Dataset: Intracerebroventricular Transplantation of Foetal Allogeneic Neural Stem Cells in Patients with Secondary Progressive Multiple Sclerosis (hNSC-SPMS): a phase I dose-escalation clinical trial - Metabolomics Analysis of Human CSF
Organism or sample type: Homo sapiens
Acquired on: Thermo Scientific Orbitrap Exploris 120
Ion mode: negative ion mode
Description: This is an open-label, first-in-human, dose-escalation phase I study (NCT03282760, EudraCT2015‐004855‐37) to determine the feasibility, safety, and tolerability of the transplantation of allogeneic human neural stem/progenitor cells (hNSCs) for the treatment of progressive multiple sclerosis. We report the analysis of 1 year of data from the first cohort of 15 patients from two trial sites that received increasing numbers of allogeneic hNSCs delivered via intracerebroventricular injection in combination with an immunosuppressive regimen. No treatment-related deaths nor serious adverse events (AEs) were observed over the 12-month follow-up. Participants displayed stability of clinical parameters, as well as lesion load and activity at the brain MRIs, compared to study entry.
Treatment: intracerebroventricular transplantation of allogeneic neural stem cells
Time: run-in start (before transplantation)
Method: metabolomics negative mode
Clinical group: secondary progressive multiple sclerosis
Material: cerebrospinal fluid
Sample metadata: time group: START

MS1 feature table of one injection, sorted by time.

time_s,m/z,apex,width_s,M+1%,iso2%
158,433.012,1.5e5,1,-,-
158,377.004,1.4e5,2,-,-
158,349.055,1.2e5,10,-,-
158,555.106,1.2e5,1,-,-
158,318.980,1.1e5,1,-,-
158,509.064,8.5e4,2,-,-
158,467.053,8.1e4,1,-,-
158,571.112,7.4e4,3,-,-
158,110.976,6.1e4,3,-,-
158,391.019,6.0e5,2,24,19
158,676.108,4.3e5,2,50,30
158,613.076,2.7e5,2,37,29
158,752.106,2.5e5,1,-,-
158,618.102,2.2e5,2,-,-
158,327.233,1.8e5,1,-,-
158,730.085,1.2e5,2,40,-
158,535.099,1.2e5,2,-,-
158,426.071,9.6e4,4,-,-
158,731.048,7.7e4,1,-,-
158,671.268,4.1e5,1,47,36
158,68.996,3.2e5,12,-,-
158,649.053,2.2e5,2,36,59
158,681.297,2.1e5,1,-,-
158,753.227,1.9e5,2,65,-
158,698.286,1.8e5,1,-,-
158,709.056,9.1e4,2,-,-
158,227.015,6.1e4,2,-,-
159,569.497,3.1e5,1,41,-
159,93.020,1.4e5,2,-,-
159,537.114,1.2e5,1,-,-
159,635.055,7.7e4,3,-,-
159,403.325,6.5e4,2,-,-
159,647.110,1.3e6,1,50,60
159,298.046,4.8e5,1,-,-
159,674.128,4.7e5,1,60,44
159,611.133,1.3e5,1,-,-
159,819.137,1.3e5,2,-,-
159,647.474,1.1e5,1,-,-
159,672.154,9.3e4,1,-,-
159,825.143,7.0e4,3,-,-
159,520.394,6.3e4,3,-,-
159,315.058,4.3e5,1,-,-
159,66.010,1.3e5,11,-,-
159,657.138,1.2e5,1,-,-
159,387.275,1.1e5,2,-,-
159,316.057,9.0e4,1,-,-
159,299.259,7.2e4,1,-,-
159,634.058,7.1e4,1,-,-
160,132.868,1.2e6,3,-,-
160,537.132,9.3e5,1,37,-
160,729.084,3.3e5,2,-,-
160,752.106,2.9e5,1,-,-
160,597.081,2.5e5,2,45,-
160,425.071,2.1e5,6,-,-
160,579.070,1.3e5,2,-,-
160,471.264,6.2e4,1,-,-
160,725.087,1.1e6,2,56,78
160,351.231,1.7e5,1,-,-
160,351.052,9.5e4,4,-,-
160,375.275,6.4e5,1,-,-
160,513.088,6.0e5,1,28,41
160,463.328,2.5e5,1,-,-
160,540.107,1.4e5,1,-,-
160,447.082,8.7e4,3,-,-
160,701.539,8.1e4,3,-,-
160,128.933,6.3e4,2,-,-
161,789.035,2.6e5,1,-,-
161,383.157,1.4e5,2,-,-
161,372.294,1.1e5,2,-,-
161,792.034,8.1e4,1,-,-
161,118.927,1.3e6,34,-,-
161,659.027,6.7e5,1,54,45
161,315.093,5.5e5,2,-,-
161,281.070,5.4e5,2,-,-
161,149.061,3.4e5,2,-,-
161,753.104,2.9e5,2,61,51
161,749.077,2.4e5,1,58,-
161,103.004,2.0e5,3,-,-
161,99.926,1.8e5,7,-,-
161,534.354,1.8e5,2,-,-
161,161.914,1.6e5,2,-,-
161,112.955,1.5e5,8,-,-
161,300.080,1.2e5,1,-,-
161,156.999,1.2e5,1,-,-
161,266.151,1.0e5,5,-,-
161,419.152,9.8e4,3,-,-
161,583.029,8.9e4,1,-,-
161,173.046,6.5e4,6,-,-
161,857.093,1.1e6,2,67,90
161,374.117,1.1e6,2,24,-
161,227.202,9.9e5,2,19,-
161,349.073,7.0e5,2,-,-
161,299.099,6.4e5,2,-,-
161,389.076,6.0e5,2,-,-
161,521.137,4.7e5,2,35,21
161,593.177,4.5e5,1,54,-
161,317.037,4.1e5,1,-,-
161,275.054,3.8e5,2,-,-
161,127.001,3.7e5,2,-,-
161,143.991,3.7e5,1,-,-
